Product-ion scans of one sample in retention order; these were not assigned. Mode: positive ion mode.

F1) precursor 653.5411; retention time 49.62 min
653.540,"1.00";265.249,"0.26";203.177,"0.20";149.130,"0.16";147.115,"0.16";135.115,"0.31";133.099,"0.30";131.084,"0.20";123.115,"0.16";121.100,"0.38";119.084,"0.37";109.100,"0.40";107.084,"0.24";105.069,"0.32";97.100,"0.23";95.084,"0.61";93.069,"0.29";91.053,"0.37"

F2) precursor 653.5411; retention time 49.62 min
617.657,"0.14";597.582,"0.16";561.556,"0.15";372.340,"0.16";371.319,"1.00";353.380,"0.17";341.282,"0.14";339.292,"0.63";329.262,"0.15";321.387,"0.18";265.200,"0.39";247.229,"0.16";215.125,"0.23";203.190,"0.21";201.088,"0.28";189.108,"0.16";161.127,"0.20";145.083,"0.20"

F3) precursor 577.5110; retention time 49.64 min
577.510,"1.00";265.249,"0.13";247.239,"0.06";239.233,"0.09";237.218,"0.06";165.161,"0.04";151.146,"0.05";149.130,"0.10";137.131,"0.10";135.115,"0.20";123.115,"0.19";121.099,"0.23";111.115,"0.10";109.100,"0.33";107.084,"0.05";97.100,"0.21";95.084,"0.48";93.069,"0.05"

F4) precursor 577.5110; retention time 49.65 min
559.444,"0.15";503.469,"0.28";321.380,"0.25";267.257,"0.14";266.207,"0.09";265.207,"1.00";247.134,"0.31";239.176,"0.46";237.262,"0.18";221.235,"0.09";165.146,"0.08";163.111,"0.06";153.124,"0.06";151.126,"0.07";137.148,"0.08";135.078,"0.07";123.086,"0.09";121.163,"0.07"

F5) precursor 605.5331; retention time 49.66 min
605.532,"1.00";267.255,"0.06";266.252,"0.15";265.249,"0.11";248.242,"0.04";247.239,"0.03";149.130,"0.05";136.118,"0.05";135.115,"0.11";123.115,"0.04";122.103,"0.06";121.099,"0.10";111.115,"0.06";110.103,"0.05";109.100,"0.12";97.100,"0.10";96.088,"0.06";95.084,"0.18"

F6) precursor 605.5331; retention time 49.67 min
587.316,"0.08";549.620,"0.07";532.586,"0.05";531.638,"0.38";342.257,"0.08";325.368,"0.08";323.334,"0.21";286.289,"0.08";285.230,"0.06";267.294,"0.42";266.317,"0.94";265.290,"1.00";248.186,"0.34";247.283,"0.15";245.273,"0.12";237.194,"0.14";223.249,"0.12";149.197,"0.10"

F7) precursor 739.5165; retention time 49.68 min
739.517,"0.58";401.240,"0.17";303.264,"0.07";265.249,"0.21";247.238,"0.10";211.034,"0.59";195.039,"0.07";184.071,"0.24";155.008,"1.00";149.130,"0.08";136.998,"0.09";135.115,"0.16";121.100,"0.18";109.100,"0.14";107.084,"0.07";98.983,"0.13";97.100,"0.08";95.084,"0.18"

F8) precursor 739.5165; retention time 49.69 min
683.507,"0.07";604.575,"0.32";603.539,"1.00";529.509,"0.09";484.483,"0.07";475.306,"0.39";457.347,"0.25";419.247,"0.28";401.239,"0.34";321.314,"0.20";304.306,"0.07";303.219,"0.54";285.181,"0.19";266.280,"0.08";265.181,"0.70";247.171,"0.25";210.959,"0.21";154.924,"0.16"

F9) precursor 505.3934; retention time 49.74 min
488.425,"0.07";487.425,"1.00";463.510,"0.20";459.191,"0.07";447.327,"0.17";435.404,"0.17";419.812,"0.12";418.182,"0.11";417.200,"0.23";411.265,"0.12";405.209,"0.16";399.440,"0.12";355.400,"0.08";335.349,"0.11";283.175,"0.13";263.182,"0.08";221.005,"0.15";163.043,"0.22"

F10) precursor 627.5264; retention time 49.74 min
627.524,"0.77";341.300,"0.48";339.284,"1.00";265.248,"0.18";205.192,"0.17";149.130,"0.19";135.115,"0.40";133.099,"0.17";123.115,"0.24";121.099,"0.55";119.084,"0.20";109.100,"0.47";107.084,"0.37";105.068,"0.17";97.100,"0.25";95.084,"0.72";93.069,"0.47";91.053,"0.16"

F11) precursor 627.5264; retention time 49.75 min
393.359,"0.02";345.287,"0.03";343.280,"0.04";341.323,"0.63";340.297,"0.03";339.284,"1.00";271.311,"0.04";261.230,"0.03";205.251,"0.03";203.169,"0.02"

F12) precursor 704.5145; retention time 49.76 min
688.546,"0.14";646.744,"0.02";482.568,"0.03";454.473,"0.03";450.354,"0.03";448.371,"0.03";384.264,"0.04";373.121,"0.04";186.073,"0.10";185.093,"0.11";184.063,"1.00"

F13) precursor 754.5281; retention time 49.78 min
737.564,"0.07";698.034,"0.02";696.542,"0.11";695.628,"0.09";694.723,"0.05";570.710,"0.02";184.987,"0.08";183.952,"1.00"

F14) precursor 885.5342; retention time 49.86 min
867.504,"0.02";643.572,"0.09";625.585,"0.59";603.566,"0.47";282.940,"1.00";264.984,"0.03"

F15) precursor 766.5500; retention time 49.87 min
749.551,"0.40";748.620,"0.44";708.704,"0.04";707.581,"0.07";668.620,"0.05";636.551,"0.03";630.640,"0.04";625.610,"1.00";611.577,"0.03";577.636,"0.26";403.310,"0.12";376.306,"0.03";375.198,"0.10";341.350,"0.10";267.175,"0.03";238.025,"0.03";185.038,"0.05";184.002,"0.27"

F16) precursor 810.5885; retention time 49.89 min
793.509,"0.11";792.599,"1.00";751.612,"0.10";712.736,"0.03";670.522,"0.06";627.637,"0.04";625.557,"0.10";508.452,"0.08";183.950,"0.68"

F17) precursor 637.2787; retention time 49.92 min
582.234,"0.04";581.377,"1.00";526.212,"0.03";525.231,"0.02";450.135,"0.28";449.164,"0.37";393.193,"0.04";370.224,"0.05";369.120,"0.04";313.116,"0.06";311.032,"0.02";224.012,"0.02"

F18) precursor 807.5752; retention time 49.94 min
790.678,"0.06";789.752,"0.17";748.604,"0.26";709.627,"0.03";706.613,"0.10";705.734,"0.06";675.613,"0.03";648.616,"0.03";589.390,"0.11";588.424,"0.10";503.316,"0.03";371.178,"0.03";370.171,"0.06";241.165,"0.03";223.157,"0.06";221.961,"0.04";185.035,"0.14";184.007,"1.00"

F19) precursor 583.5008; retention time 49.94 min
583.499,"0.52";285.217,"0.12";279.264,"1.00";219.171,"0.29";135.115,"0.27";133.099,"0.18";131.084,"0.14";123.115,"0.14";121.100,"0.33";119.084,"0.22";109.100,"0.28";107.084,"0.21";105.069,"0.15";97.100,"0.16";97.064,"0.24";95.084,"0.48";93.069,"0.30";91.053,"0.20"

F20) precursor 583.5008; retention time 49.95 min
565.555,"0.82";547.517,"0.11";536.754,"0.10";527.443,"0.09";523.120,"0.17";509.572,"0.30";495.457,"0.09";493.762,"0.12";491.570,"0.17";437.332,"0.09";425.469,"0.14";287.225,"0.18";285.237,"0.21";279.233,"1.00";269.300,"0.11";267.264,"0.10";203.226,"0.09";171.127,"0.10"

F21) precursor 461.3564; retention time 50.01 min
444.113,"0.07";443.353,"0.13";419.292,"0.02";401.367,"0.06";387.468,"0.02";375.325,"0.02";321.193,"0.13";307.247,"0.28";303.062,"0.89";289.120,"1.00";158.028,"0.03";155.145,"0.51";141.161,"0.44";123.072,"0.03";113.147,"0.04";99.131,"0.13"

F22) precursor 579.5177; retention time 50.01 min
579.517,"1.00";266.252,"0.22";265.249,"0.21";240.237,"0.13";239.233,"0.16";149.130,"0.12";137.131,"0.13";135.115,"0.23";124.118,"0.11";123.115,"0.26";121.100,"0.21";111.115,"0.15";110.103,"0.21";109.100,"0.60";98.103,"0.12";97.100,"0.38";96.088,"0.29";95.084,"0.93"

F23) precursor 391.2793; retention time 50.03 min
388.950,"0.26";373.459,"0.60";371.795,"0.11";285.271,"0.40";277.300,"0.18";269.129,"0.48";264.905,"1.00";203.217,"0.64";195.069,"0.63";166.985,"0.21";113.130,"0.55"

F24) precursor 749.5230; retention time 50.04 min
749.531,"0.76";733.603,"0.17";732.642,"0.48";731.669,"0.39";730.920,"0.18";704.669,"0.18";694.142,"0.11";691.263,"0.21";637.746,"0.14";609.438,"0.21";577.652,"1.00";540.334,"0.11";509.495,"0.12";364.395,"0.17";339.310,"0.14";313.355,"0.11";185.082,"0.17";184.050,"0.91"

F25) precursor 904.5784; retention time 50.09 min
895.782,"0.12";887.697,"0.24";886.636,"1.00";868.802,"0.19";845.540,"0.34";844.778,"0.17";844.026,"0.11";701.973,"0.26";627.541,"0.10";613.446,"0.11";577.741,"0.15";511.347,"0.14";504.791,"0.10";389.036,"0.15";367.071,"0.11";349.365,"0.12";300.854,"0.12";298.949,"0.11"

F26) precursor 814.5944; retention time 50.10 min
797.825,"0.08";796.653,"0.18";785.512,"0.03";756.304,"0.03";755.565,"0.12";754.511,"0.03";728.729,"0.03";642.485,"0.09";641.678,"0.03";596.404,"0.19";588.529,"0.03";524.254,"0.05";510.476,"0.04";503.331,"0.03";414.369,"0.03";378.211,"0.03";284.247,"0.03";183.977,"1.00"

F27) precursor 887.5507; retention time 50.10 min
846.659,"0.02";627.522,"0.08";605.532,"0.16";604.529,"0.07";603.515,"0.03";361.264,"0.02";343.258,"0.09";341.301,"0.17";305.245,"0.03";287.233,"0.07";285.019,"0.16";284.019,"0.26";283.015,"1.00";269.225,"0.07";265.008,"0.03";185.074,"0.11";184.071,"0.75";95.084,"0.04"

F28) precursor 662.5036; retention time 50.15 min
644.592,"0.05";617.854,"0.03";607.364,"0.12";606.649,"0.03";603.333,"0.06";601.643,"0.06";587.548,"0.03";545.526,"0.06";523.106,"0.04";481.490,"0.05";475.787,"0.04";469.456,"0.05";422.431,"0.04";322.126,"0.06";271.018,"0.02";265.251,"0.04";184.101,"1.00"

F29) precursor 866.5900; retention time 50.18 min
866.596,"0.25";849.667,"0.17";848.762,"0.71";834.617,"0.10";808.710,"0.13";807.818,"0.11";806.599,"0.12";770.681,"0.07";765.612,"0.48";681.605,"0.11";667.503,"0.06";665.680,"0.10";648.415,"0.27";626.438,"0.07";609.488,"1.00";568.348,"0.06";324.362,"0.11";258.071,"0.80"

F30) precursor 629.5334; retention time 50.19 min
629.535,"0.80";343.306,"0.58";342.304,"0.83";341.300,"0.49";135.115,"0.23";133.099,"0.29";131.084,"0.19";123.115,"0.32";121.100,"0.29";119.084,"0.40";109.100,"0.58";107.084,"0.22";105.069,"0.32";97.100,"0.26";96.088,"0.20";95.084,"1.00";93.069,"0.33";91.053,"0.43"

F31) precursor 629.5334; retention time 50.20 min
347.265,"0.03";343.301,"0.63";342.303,"1.00";341.301,"0.53";271.269,"0.03";270.177,"0.05";269.303,"0.04";204.129,"0.02";203.116,"0.03"

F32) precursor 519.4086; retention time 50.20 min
511.307,"0.52";506.229,"0.68";505.134,"0.89";504.288,"0.92";501.258,"0.64";499.762,"0.22";487.321,"0.43";463.267,"0.27";437.500,"0.30";425.225,"0.23";413.340,"1.00";393.193,"0.48";284.126,"0.75"

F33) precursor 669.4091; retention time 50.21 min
652.758,"0.08";651.612,"0.22";647.254,"0.04";637.402,"0.06";613.412,"0.15";612.259,"0.05";611.408,"1.00";581.156,"0.04";539.218,"0.07";494.398,"0.03";489.577,"0.09";488.657,"0.16";483.272,"0.04";477.143,"0.05";476.341,"0.04";441.230,"0.04";269.263,"0.04";251.240,"0.09"

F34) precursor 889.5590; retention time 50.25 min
872.237,"0.03";871.580,"0.10";833.483,"0.02";813.471,"0.03";630.366,"0.05";629.631,"1.00";628.554,"0.28";627.589,"0.30";623.243,"0.02";343.240,"0.03";342.381,"0.02"

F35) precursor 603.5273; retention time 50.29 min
603.526,"1.00";265.249,"0.18";263.234,"0.07";247.239,"0.07";165.161,"0.05";163.146,"0.05";151.146,"0.06";149.130,"0.11";137.131,"0.10";135.115,"0.21";123.115,"0.21";121.100,"0.23";111.115,"0.11";109.100,"0.42";107.084,"0.10";97.100,"0.24";95.084,"0.58";93.069,"0.10"

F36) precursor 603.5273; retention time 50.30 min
547.582,"0.11";529.443,"0.27";347.377,"0.15";321.285,"0.28";319.210,"0.54";301.288,"0.09";291.217,"0.11";267.271,"0.16";265.276,"1.00";263.208,"0.36";247.245,"0.17";245.261,"0.11";239.230,"0.11";175.078,"0.08";163.014,"0.10";151.104,"0.09";149.098,"0.11";135.067,"0.09"

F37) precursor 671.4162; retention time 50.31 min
654.492,"0.27";653.455,"1.00";650.331,"0.09";627.287,"0.08";614.607,"0.09";613.434,"0.50";612.458,"0.43";611.422,"0.38";603.393,"0.08";596.109,"0.19";547.435,"0.10";544.293,"0.09";517.422,"0.13";385.461,"0.12";375.170,"0.09";312.302,"0.11";303.194,"0.09";229.181,"0.11"

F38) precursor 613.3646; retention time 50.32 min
557.301,"0.15";556.298,"0.03";501.239,"1.00";500.236,"0.48";499.233,"0.05";445.178,"0.15";444.175,"0.12";443.171,"0.03"

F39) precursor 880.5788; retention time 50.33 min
864.864,"0.71";862.755,"1.00";821.642,"0.63";698.515,"0.18";687.460,"0.69";666.660,"0.32";512.378,"0.43";511.167,"0.53";489.457,"0.49";391.303,"0.27";212.183,"0.56";209.038,"0.73";184.072,"0.88"

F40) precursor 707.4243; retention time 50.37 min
186.075,"0.05";185.074,"0.17";184.071,"1.00";97.075,"0.44"

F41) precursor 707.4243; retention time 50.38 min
690.485,"0.02";689.514,"0.14";688.573,"0.04";649.636,"0.03";647.490,"0.04";631.336,"0.03";609.546,"0.02";601.778,"0.03";519.498,"0.04";483.469,"0.03";482.519,"0.02";317.113,"0.02";313.343,"0.02";186.091,"0.09";185.005,"0.17";183.992,"1.00"

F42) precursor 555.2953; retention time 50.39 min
499.233,"0.91";443.171,"1.00";387.110,"0.42";367.141,"0.08";311.079,"0.03"

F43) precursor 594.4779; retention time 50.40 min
594.478,"0.45";184.071,"0.17";124.998,"0.03";104.106,"1.00"

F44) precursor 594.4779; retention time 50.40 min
577.608,"0.73";576.469,"1.00";559.568,"0.33";483.738,"0.15";454.349,"0.22";372.226,"0.32";341.281,"0.14";185.041,"0.07";184.040,"0.22"

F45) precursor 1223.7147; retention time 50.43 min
1206.224,"0.12";1164.262,"0.02";1020.875,"0.05";971.212,"0.04";858.542,"0.08";855.231,"0.02";613.439,"0.47";612.361,"1.00";611.389,"0.59";557.920,"0.05";557.259,"0.19";556.274,"0.25";555.310,"0.12";531.440,"0.03";501.321,"0.16";500.386,"0.32";499.125,"0.11";444.256,"0.03"

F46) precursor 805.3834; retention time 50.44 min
207.050,"0.06";195.033,"0.41";185.074,"0.12";184.071,"1.00";116.967,"0.15"

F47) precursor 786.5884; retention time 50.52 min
776.114,"0.05";768.668,"0.30";764.989,"0.29";675.336,"0.03";660.680,"0.04";544.594,"0.06";536.492,"0.04";520.519,"0.16";482.341,"0.62";465.374,"0.08";459.425,"0.12";321.246,"0.10";220.101,"0.08";185.119,"0.17";183.996,"1.00"

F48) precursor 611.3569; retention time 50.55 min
555.294,"0.22";499.232,"1.00";443.171,"0.12"

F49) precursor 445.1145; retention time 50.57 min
429.085,"0.02";389.115,"0.08";388.113,"0.18";387.108,"0.02";359.023,"1.00";342.993,"0.04";341.013,"0.68";324.982,"0.09";225.039,"0.14";223.061,"0.07";167.053,"0.09";149.043,"0.46";147.063,"0.04"

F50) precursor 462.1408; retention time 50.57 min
434.297,"0.04";430.082,"0.30";360.024,"1.00";359.023,"0.39";342.013,"0.72";341.014,"0.21";329.341,"0.04";254.744,"0.03";225.040,"0.07";224.060,"0.05";184.072,"0.04";167.052,"0.05";153.878,"0.04";150.042,"0.06";149.043,"0.18"

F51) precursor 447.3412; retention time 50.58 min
443.153,"0.07";361.021,"1.00";360.022,"0.17";359.023,"0.16";344.985,"0.06";343.010,"0.60";342.015,"0.10";341.013,"0.09";326.980,"0.17";227.036,"0.10";225.040,"0.11";223.061,"0.04";167.054,"0.09";151.039,"0.19";150.042,"0.05";149.043,"0.51";149.021,"0.53";147.064,"0.05"

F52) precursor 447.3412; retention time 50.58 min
432.118,"0.15";431.058,"1.00";343.088,"0.03";307.195,"0.09";289.085,"0.22";141.130,"0.16";99.133,"0.04"

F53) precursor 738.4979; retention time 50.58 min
597.479,"0.92";365.263,"0.08";330.275,"0.09";311.254,"1.00";237.218,"0.17";203.176,"0.17";184.071,"0.71";135.115,"0.13";133.099,"0.10";121.100,"0.14";119.084,"0.14";109.100,"0.08";107.084,"0.07";105.069,"0.08";97.100,"0.07";95.084,"0.17";93.069,"0.08";91.053,"0.09"

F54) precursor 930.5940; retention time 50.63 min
921.643,"0.13";913.877,"0.17";912.828,"1.00";911.629,"0.31";898.860,"0.12";894.748,"0.22";872.789,"0.17";870.599,"0.13";864.903,"0.15";799.795,"0.10";768.671,"0.26";752.645,"0.10";706.554,"0.12";670.475,"0.16";668.619,"0.19";647.210,"0.27";544.473,"0.10";287.002,"0.34"

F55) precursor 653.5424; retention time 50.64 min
159.115,"0.20";147.115,"0.20";145.099,"0.34";143.084,"0.14";135.115,"0.20";133.099,"0.40";131.084,"0.65";123.115,"0.18";121.100,"0.30";119.084,"0.57";117.068,"0.46";109.100,"0.53";107.084,"0.31";105.069,"0.56";97.100,"0.30";95.084,"1.00";93.069,"0.57";91.053,"0.88"

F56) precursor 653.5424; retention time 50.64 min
653.546,"0.41";369.275,"0.19";367.292,"1.00";351.335,"0.03";343.422,"0.03";341.307,"0.15";313.374,"0.04";295.258,"0.04";269.264,"0.06";213.158,"0.04";201.224,"0.05";199.144,"0.04";187.085,"0.03";185.140,"0.06";173.118,"0.05";171.018,"0.05";161.130,"0.04";159.096,"0.03"

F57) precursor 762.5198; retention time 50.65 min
744.605,"0.11";621.557,"0.05";577.548,"1.00";508.392,"0.08";184.983,"0.02";184.023,"0.29"

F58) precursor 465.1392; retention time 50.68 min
432.082,"0.47";431.081,"0.09";362.022,"1.00";361.022,"0.47";360.026,"0.18";359.017,"0.07";353.218,"0.06";344.010,"0.74";343.009,"0.35";342.012,"0.08";310.950,"0.06";282.884,"0.05";254.079,"0.07";225.042,"0.06";191.984,"0.06";151.039,"0.11";150.042,"0.09";149.042,"0.16"

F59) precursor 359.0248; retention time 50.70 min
324.207,"1.00";313.123,"0.40";300.303,"0.64";298.284,"0.97";262.977,"0.34";243.102,"0.91";228.202,"0.33";190.905,"0.57";169.028,"0.18"

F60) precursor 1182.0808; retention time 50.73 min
1174.519,"0.17";1166.075,"0.71";1146.754,"0.36";1140.000,"0.70";1126.833,"0.36";998.777,"1.00";885.669,"0.27";844.068,"0.78";767.724,"0.53";719.414,"0.35";326.070,"0.16"

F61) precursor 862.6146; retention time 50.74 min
845.731,"0.13";844.643,"1.00";806.595,"0.09";803.630,"0.09";739.539,"0.10";730.040,"0.08";679.572,"0.13";608.533,"0.21";586.824,"0.11";583.591,"0.16";538.764,"0.12";520.608,"0.24";509.248,"0.10";494.280,"0.08";430.269,"0.11";422.437,"0.09";409.257,"0.17";183.974,"0.15"

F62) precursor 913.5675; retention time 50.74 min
653.540,"0.68";631.547,"0.11";369.273,"0.95";367.315,"0.10";342.996,"0.07";341.300,"0.59";325.966,"0.06";313.249,"0.45";295.237,"0.09";285.021,"0.20";284.019,"0.27";283.015,"0.69";215.176,"0.06";201.161,"0.09";185.073,"0.11";184.071,"1.00";159.115,"0.06";100.918,"0.06"

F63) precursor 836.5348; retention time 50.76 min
818.732,"1.00";806.321,"0.04";792.843,"0.09";778.456,"0.07";777.618,"0.24";772.532,"0.03";751.595,"0.04";738.747,"0.07";676.726,"0.06";651.610,"0.76";637.455,"0.05";596.617,"0.03";568.347,"0.03";472.375,"0.03";468.533,"0.04";341.315,"0.04";264.171,"0.04";184.044,"0.21"

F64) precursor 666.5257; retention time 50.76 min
186.075,"0.14";185.074,"0.29";184.071,"1.00";124.998,"0.03"

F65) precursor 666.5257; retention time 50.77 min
648.509,"0.04";542.583,"0.03";186.063,"0.15";185.001,"0.38";184.008,"1.00"

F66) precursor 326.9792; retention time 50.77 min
326.980,"1.00";311.954,"0.01";310.958,"0.01"

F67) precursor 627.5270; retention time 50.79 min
627.525,"0.42";395.310,"0.09";341.300,"1.00";203.176,"0.25";147.115,"0.11";133.099,"0.20";131.084,"0.12";123.115,"0.14";121.099,"0.14";119.084,"0.30";117.068,"0.09";109.100,"0.27";107.084,"0.13";105.068,"0.22";97.100,"0.15";95.084,"0.46";93.069,"0.17";91.053,"0.27"

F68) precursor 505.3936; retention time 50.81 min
489.754,"0.27";489.137,"0.16";488.404,"0.16";487.487,"1.00";461.507,"0.11";459.318,"0.10";448.372,"0.36";447.369,"0.18";429.122,"0.18";421.408,"0.32";412.118,"0.38";398.124,"0.16";361.282,"0.23";343.039,"0.18";282.976,"0.11";269.233,"0.19";241.117,"0.12";207.151,"0.27"

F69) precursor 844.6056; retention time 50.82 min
520.502,"0.11";504.507,"0.08";502.491,"0.06";490.491,"0.03";282.275,"0.14";264.265,"1.00";256.260,"0.03";252.265,"0.13"

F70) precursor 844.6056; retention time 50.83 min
682.558,"0.09";520.514,"1.00";504.547,"0.19";502.520,"0.89";490.511,"0.06";282.208,"0.02";264.225,"0.76";256.219,"0.02"

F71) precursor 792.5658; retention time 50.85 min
779.790,"0.10";774.606,"0.17";760.476,"0.24";748.355,"0.06";733.665,"0.38";714.558,"0.06";710.350,"0.15";704.792,"0.13";633.850,"0.14";611.398,"0.05";609.590,"0.12";585.662,"0.13";536.282,"0.13";510.863,"0.07";508.527,"0.21";408.219,"0.07";284.206,"0.07";183.973,"1.00"

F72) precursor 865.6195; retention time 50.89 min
848.595,"0.04";847.679,"1.00";845.627,"0.03";821.880,"0.03";809.451,"0.02";807.661,"0.11";806.707,"0.04";805.556,"0.02";784.222,"0.03";666.755,"0.03";541.569,"0.05";540.612,"0.02";539.621,"0.03";523.656,"0.10";521.491,"0.10"

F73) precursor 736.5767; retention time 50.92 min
736.582,"0.03";728.305,"0.03";727.605,"0.04";718.556,"0.03";693.524,"0.05";678.515,"0.03";677.620,"0.02";639.564,"0.10";595.600,"0.04";520.556,"0.03";482.351,"0.25";476.976,"0.03";184.959,"0.03";183.990,"1.00"

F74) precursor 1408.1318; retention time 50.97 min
888.651,"0.27";887.676,"0.75";886.703,"0.46";718.621,"0.06";717.584,"0.03";705.609,"0.29";704.620,"1.00";703.587,"0.78";686.646,"0.02";685.654,"0.03"

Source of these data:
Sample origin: Homo sapiens
Mass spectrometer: LTQ Orbitrap Velos
Time: 7 h
Method: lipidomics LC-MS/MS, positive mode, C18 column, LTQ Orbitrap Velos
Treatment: pandemic H1N1 influenza virus (Cal04)
Extract: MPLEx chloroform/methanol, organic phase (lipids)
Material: cultured lung cells, lipid extract
Strain: Calu-3
Data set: Human Calu-3 cell lipidome response to H1N1
